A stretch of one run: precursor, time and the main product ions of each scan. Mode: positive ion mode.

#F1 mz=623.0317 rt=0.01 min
311.9411	10
393.9709	14
413.9739	28
455.9854	22
475.9977	16
477.9882	40
540.0063	94
541.0095	12
558.0139	21
623.0301	100

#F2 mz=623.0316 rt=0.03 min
393.9701	22
413.9727	13
415.9686	11
455.9876	18
475.9937	30
477.9886	38
540.0065	89
541.0094	11
558.0172	25
623.0303	100

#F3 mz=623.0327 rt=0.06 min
331.9554	10
393.9701	27
413.9741	12
415.9716	11
455.9867	13
475.9920	15
477.9910	36
540.0060	97
558.0151	24
623.0303	100

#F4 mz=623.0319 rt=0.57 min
331.9505	13
351.9628	12
393.9692	18
413.9798	11
455.9874	17
475.9923	13
477.9889	37
540.0076	87
558.0169	35
623.0334	100

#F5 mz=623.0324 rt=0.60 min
331.9517	13
393.9702	23
413.9840	11
455.9880	16
457.9821	16
475.9949	21
477.9888	31
540.0060	100
558.0163	44
623.0306	96

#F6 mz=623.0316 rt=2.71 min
125.9893	12
393.9686	16
413.9763	10
415.9732	11
455.9893	14
475.9895	24
477.9893	34
540.0057	82
558.0154	20
623.0309	100

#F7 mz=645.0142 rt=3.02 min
127.0405	76
147.0768	83
229.1296	77
245.1104	83
286.1683	86
379.1306	81
441.3081	76
502.1326	76
562.3432	100
581.3433	76

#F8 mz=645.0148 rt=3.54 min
173.0949	47
260.1729	46
286.1442	39
299.2096	43
301.1590	42
366.1236	100
444.2437	40
566.3278	41
640.7342	50
645.0099	43

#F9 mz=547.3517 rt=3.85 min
102.0949	26
123.1141	15
203.1364	15
217.1186	100
219.1204	16
296.1971	16
411.6953	16
474.2825	17
498.4855	15
545.3555	16

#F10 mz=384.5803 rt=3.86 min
143.1088	10
156.1370	16
178.1210	25
183.1495	43
184.1460	20
184.1518	13
205.1309	100
206.1331	21
285.1833	8
364.7840	9

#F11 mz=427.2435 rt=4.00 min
84.0921	20
133.0634	30
146.0753	18
151.0374	19
159.0417	29
197.0950	24
215.1110	20
232.1343	100
233.1187	38
268.1625	21

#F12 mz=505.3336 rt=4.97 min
84.0794	14
216.1886	12
277.2595	10
324.2222	10
333.1782	12
343.0804	10
387.2395	10
393.0822	10
394.7314	11
505.3360	100

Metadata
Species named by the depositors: Homo sapiens
Mass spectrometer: maXis
Preparation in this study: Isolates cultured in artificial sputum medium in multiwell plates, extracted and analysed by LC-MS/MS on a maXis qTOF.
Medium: artificial sputum medium
Material: culture
Data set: CF Strains ASM Media
Tags: Cystic Fibrosis, isolates, pathogen
